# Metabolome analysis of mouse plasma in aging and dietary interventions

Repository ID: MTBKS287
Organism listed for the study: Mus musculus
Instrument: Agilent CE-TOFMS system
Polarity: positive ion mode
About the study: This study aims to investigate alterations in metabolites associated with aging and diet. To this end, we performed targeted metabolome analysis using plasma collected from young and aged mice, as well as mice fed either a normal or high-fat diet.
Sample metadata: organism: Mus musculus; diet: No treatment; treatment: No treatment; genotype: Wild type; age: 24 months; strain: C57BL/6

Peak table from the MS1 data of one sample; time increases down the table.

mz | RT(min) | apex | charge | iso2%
151.090 | 16.21 | 4.1e3 | - | -
117.010 | 16.21 | 2.7e3 | - | -
68.071 | 16.22 | 2.5e3 | - | -
74.136 | 16.23 | 2.4e3 | - | -
68.017 | 16.26 | 3.7e3 | - | -
67.200 | 16.26 | 2.9e3 | - | -
151.095 | 16.27 | 3.7e3 | - | -
83.149 | 16.29 | 2.8e3 | - | -
182.033 | 16.30 | 2.8e3 | - | -
135.002 | 16.31 | 6.4e3 | - | -
68.021 | 16.31 | 3.8e3 | - | -
67.025 | 16.31 | 3.0e3 | - | -
162.991 | 16.32 | 5.8e3 | - | -
66.997 | 16.32 | 3.0e3 | - | -
297.239 | 16.37 | 2.5e3 | - | -
425.213 | 16.38 | 6.2e3 | - | -
116.986 | 16.38 | 4.7e3 | - | -
117.010 | 16.38 | 2.7e3 | - | -
51.106 | 16.38 | 2.5e3 | - | -
66.465 | 16.39 | 5.2e3 | - | -
457.346 | 16.39 | 2.8e3 | 1 | -
66.837 | 16.40 | 3.4e3 | - | -
66.160 | 16.41 | 1.2e4 | - | -
97.171 | 16.42 | 5.3e3 | - | -
107.068 | 16.42 | 4.7e3 | - | -
66.690 | 16.42 | 4.1e3 | - | -
64.018 | 16.43 | 4.8e3 | - | -
246.210 | 16.43 | 3.2e3 | - | -
151.045 | 16.49 | 7.8e3 | 1 | -
84.962 | 16.49 | 3.2e3 | - | -
83.149 | 16.49 | 2.7e3 | - | -
135.002 | 16.50 | 5.8e3 | - | -
165.059 | 16.50 | 3.6e3 | - | -
182.038 | 16.50 | 2.5e3 | - | -
67.200 | 16.51 | 2.8e3 | - | -
68.023 | 16.52 | 3.8e3 | - | -
66.182 | 16.55 | 1.2e4 | - | -
65.817 | 16.56 | 1.2e4 | - | -
252.180 | 16.57 | 5.0e3 | - | -
72.083 | 16.57 | 4.3e3 | - | -
217.156 | 16.57 | 3.3e3 | - | -
162.995 | 16.58 | 3.1e3 | - | -
87.080 | 16.58 | 2.6e3 | - | -
68.019 | 16.60 | 3.7e3 | - | -
107.072 | 16.61 | 4.0e3 | - | -
67.186 | 16.63 | 2.9e3 | - | -
66.511 | 16.65 | 4.9e3 | - | -
66.775 | 16.65 | 3.8e3 | - | -
67.266 | 16.66 | 2.9e3 | - | -
385.298 | 16.66 | 2.6e3 | - | -
66.361 | 16.67 | 6.2e3 | - | -
182.033 | 16.67 | 2.8e3 | - | -
117.010 | 16.69 | 2.8e3 | - | -
297.245 | 16.69 | 2.5e3 | - | -
425.213 | 16.70 | 6.5e3 | - | -
66.019 | 16.73 | 8.4e3 | - | -
135.002 | 16.73 | 5.5e3 | - | -
66.545 | 16.73 | 4.6e3 | - | -
162.990 | 16.73 | 4.4e3 | - | -
65.921 | 16.76 | 9.5e3 | - | -
106.087 | 16.76 | 3.3e3 | - | -
258.210 | 16.78 | 2.9e3 | - | -
87.080 | 16.79 | 2.6e3 | - | -
66.389 | 16.82 | 6.3e3 | - | -
152.130 | 16.82 | 3.7e3 | - | -
97.202 | 16.82 | 2.4e3 | - | -
68.022 | 16.83 | 4.2e3 | - | -
68.071 | 16.83 | 2.6e3 | - | -
66.160 | 16.86 | 1.2e4 | - | -
135.002 | 16.86 | 6.0e3 | - | -
162.991 | 16.86 | 4.9e3 | - | -
67.313 | 16.87 | 2.5e3 | - | -
385.291 | 16.88 | 2.6e3 | - | -
66.469 | 16.89 | 5.4e3 | - | -
66.427 | 16.91 | 5.5e3 | - | -
66.855 | 16.93 | 3.4e3 | - | -
66.028 | 16.95 | 8.7e3 | - | -
66.314 | 16.95 | 6.6e3 | - | -
425.213 | 17.01 | 6.0e3 | - | -
66.437 | 17.01 | 5.5e3 | - | -
67.276 | 17.01 | 2.6e3 | - | -
130.086 | 17.03 | 9.4e3 | - | -
97.202 | 17.03 | 3.7e3 | - | -
65.996 | 17.06 | 9.0e3 | - | -
66.705 | 17.06 | 3.9e3 | - | -
425.220 | 17.07 | 5.9e3 | - | -
183.211 | 17.09 | 2.6e3 | - | -
68.076 | 17.10 | 2.5e3 | - | -
66.634 | 17.11 | 4.2e3 | - | -
151.096 | 17.11 | 3.6e3 | - | -
65.921 | 17.12 | 1.0e4 | - | -
266.199 | 17.12 | 3.2e3 | - | -
231.171 | 17.12 | 2.7e3 | - | -
66.888 | 17.13 | 3.5e3 | - | -
66.851 | 17.16 | 3.3e3 | - | -
116.986 | 17.17 | 4.2e3 | - | -
66.983 | 17.18 | 3.4e3 | - | -
74.135 | 17.20 | 2.6e3 | - | -
66.160 | 17.25 | 1.3e4 | - | -
162.995 | 17.26 | 3.1e3 | - | -
